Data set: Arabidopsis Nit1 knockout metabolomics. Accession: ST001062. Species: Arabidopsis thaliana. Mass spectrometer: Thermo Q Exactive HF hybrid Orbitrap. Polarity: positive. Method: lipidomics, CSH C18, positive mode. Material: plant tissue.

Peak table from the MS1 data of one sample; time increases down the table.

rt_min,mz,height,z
7.14,226.9515,4.3e5,-
7.14,214.0803,1.6e6,-
7.14,214.1012,1.1e6,-
7.16,805.6844,4.6e6,1
7.16,765.6919,3.4e6,1
7.17,800.7289,3.0e6,1
7.17,697.6291,7.9e5,1
7.18,159.0305,9.0e5,-
7.19,840.6726,3.1e6,1
7.19,470.4362,2.2e6,1
7.19,845.6273,1.9e6,1
7.19,818.2266,1.8e6,1
7.19,1056.2771,1.3e6,1
7.19,209.0810,1.0e6,-
7.19,688.6225,8.9e5,1
7.19,191.0705,8.3e5,-
7.19,426.3037,7.9e5,2
7.19,810.6763,5.6e5,-
7.19,856.6796,5.2e5,1
7.19,817.7269,4.8e5,1
7.19,308.2077,4.7e5,-
7.20,666.6398,1.9e6,1
7.21,448.8410,8.6e5,2
7.22,640.6244,1.6e6,1
7.22,765.6165,1.6e6,1
7.22,852.6726,1.2e6,1
7.22,896.6735,9.0e5,1
7.22,886.6537,5.4e5,1
7.22,709.6541,4.6e5,-
7.22,678.6408,4.4e5,-
7.22,214.1019,1.4e6,-
7.24,593.2765,8.8e5,-
7.24,848.6142,5.7e5,-
7.24,895.5621,2.7e6,-
7.24,870.5651,1.1e6,-
7.24,708.6506,1.0e6,-
7.24,872.0359,8.8e5,1
7.24,909.5276,7.7e5,-
7.24,871.0883,6.0e5,3
7.25,218.1470,4.3e6,-
7.25,856.5498,1.4e6,1
7.25,304.2130,8.6e5,-
7.27,872.7059,1.4e6,-
7.27,812.5595,8.2e5,-
7.27,784.5479,6.9e5,-
7.27,871.7320,1.2e6,-
7.27,871.1066,1.0e6,1
7.27,865.5184,9.9e5,-
7.27,841.9327,7.3e5,-
7.28,903.8650,9.8e5,-
7.29,828.6924,1.7e6,1
7.29,813.5653,4.3e5,-
7.31,850.5979,1.2e6,1
7.31,868.6446,9.1e5,-
7.31,910.5308,4.9e5,-
7.32,747.6814,2.5e6,1
7.32,882.6448,2.3e6,1
7.32,704.6169,1.7e6,1
7.32,840.6452,1.3e6,1
7.32,209.0810,1.0e6,-
7.32,869.6474,8.9e5,-
7.32,896.5633,7.5e5,-
7.32,720.6306,7.3e5,1
7.32,816.7245,7.1e5,1
7.32,798.6408,6.9e5,-
7.32,144.1749,5.8e5,-
7.32,630.5981,5.4e5,-
7.32,800.7277,5.2e5,1
7.32,809.5533,5.1e5,-
7.32,214.1016,1.4e6,-
7.33,160.0230,6.1e5,-
7.35,131.1625,2.0e6,-
7.35,425.8018,2.0e6,2
7.35,898.7357,1.8e6,1
7.35,920.7176,1.6e6,1
7.35,805.6839,1.2e6,1
7.35,608.5416,1.1e6,1
7.35,191.0705,8.1e5,-
7.35,279.1528,7.7e5,-
7.35,810.6786,5.7e5,1
7.35,411.7862,5.1e5,-
7.35,799.6444,4.7e5,-
7.35,833.6280,4.6e5,-
7.35,414.2703,4.5e5,-
7.35,229.1224,5.5e5,-
7.37,721.5970,1.1e6,-
7.37,836.6150,6.2e5,1
7.37,716.6406,5.5e5,-
7.38,814.6330,3.2e6,1
7.38,508.5460,2.2e6,1
7.38,901.5481,8.4e5,1
7.39,765.6176,1.0e6,-
7.40,214.0742,6.0e5,-
7.41,859.6433,3.6e6,1
7.41,766.6192,6.2e5,-
7.41,894.0284,5.5e5,1
7.42,710.6668,3.5e6,1
7.42,397.3832,3.0e6,1
7.42,208.0566,2.1e6,1
7.42,883.2517,1.8e6,1
7.42,208.3067,1.6e6,2
7.42,860.2520,1.4e6,-
7.42,208.5563,1.3e6,2
7.42,861.2498,1.3e6,1
7.42,208.0629,1.2e6,-
7.42,208.3130,1.0e6,2
7.42,208.5626,9.2e5,2
7.42,819.6260,7.8e5,1
7.42,819.2167,5.2e5,-
7.42,423.2745,4.9e5,-
7.42,902.3199,6.8e5,-
7.42,797.6444,5.5e5,-
7.42,848.6976,4.4e5,-
7.43,833.3166,9.6e5,-
7.44,859.2525,1.9e6,-
7.44,149.1327,9.0e5,-
7.44,817.2179,8.2e5,1
7.44,404.7783,7.9e5,2
7.44,593.2765,5.4e5,-
7.44,642.6040,5.1e5,-
7.44,904.3187,4.9e5,1
7.44,191.1795,4.2e5,-
7.44,217.8895,4.5e6,2
7.44,808.5495,4.0e6,1
7.44,217.8964,2.9e6,2
7.44,218.1402,2.9e6,-
7.44,597.5455,1.8e6,1
7.44,218.1471,1.8e6,-
7.44,313.2739,1.6e6,-
7.44,341.3055,1.5e6,-
7.44,162.1490,1.3e6,-
7.44,409.3832,1.2e6,1
7.44,674.6093,1.1e6,1
7.44,657.5828,9.8e5,1
7.44,162.1533,9.3e5,-
7.44,273.2580,8.8e5,-
7.44,395.3676,8.7e5,-
7.44,341.3208,8.4e5,-
7.44,217.1952,8.0e5,-
7.44,218.1204,8.0e5,-
7.44,209.0810,7.8e5,-
7.44,162.3999,7.2e5,-
7.44,425.8012,7.1e5,-
7.44,463.4300,6.3e5,-
7.44,163.1481,6.1e5,-
7.44,763.6747,6.1e5,-
7.44,477.4467,5.8e5,-
7.44,663.4535,5.3e5,-
7.44,543.4932,5.1e5,-
7.44,285.0101,4.6e5,-
7.44,162.4039,4.3e5,-
7.45,531.4932,4.9e5,-
7.46,747.6805,1.5e6,1
7.46,909.5288,5.9e5,1
7.46,259.2423,4.7e5,-
7.46,163.1330,1.7e6,-
7.47,573.4884,4.7e5,-
7.48,784.6590,4.7e6,1
7.48,721.5963,3.1e6,1
7.48,716.6407,2.4e6,1
7.48,1026.7750,1.3e6,1
7.48,789.6152,9.6e5,1
7.48,1000.7589,8.2e5,1
7.48,575.5042,8.0e5,1
7.48,681.6033,7.6e5,1
7.48,816.7236,7.2e5,1
7.48,653.5644,5.5e5,-
7.48,805.6845,4.9e5,1
7.48,479.3933,4.2e5,-
7.48,870.6962,2.1e6,1
7.51,640.5880,5.5e5,-
7.51,1051.7283,4.4e5,1
7.53,647.4599,1.8e6,1
7.53,692.6565,1.2e6,1
7.53,714.6386,9.6e5,1
7.53,646.5932,8.8e5,-
7.53,705.5017,6.1e5,-
7.53,802.6331,5.7e5,-
7.55,141.0006,4.7e6,-
7.55,214.1019,1.3e6,-
7.55,214.1056,5.7e5,-
7.57,688.6227,4.3e6,1
7.57,680.5989,1.8e6,1
7.57,744.5942,8.0e5,1
7.57,226.9516,4.5e5,-
7.57,1131.2980,4.5e5,1
7.59,878.7070,1.1e6,1
7.59,856.7259,7.0e5,1
7.60,785.5856,5.6e5,1
7.61,413.2668,1.7e6,1
7.61,684.6515,1.7e6,1
7.61,780.6304,1.1e6,1
7.61,706.6338,1.1e6,1
7.61,805.6846,9.4e5,1
7.61,747.6818,9.3e5,1
7.61,682.6141,5.2e5,-
7.61,696.6518,4.3e5,1
7.64,847.6438,2.5e6,1
7.64,214.1017,1.2e6,-
7.64,854.6627,1.2e6,1
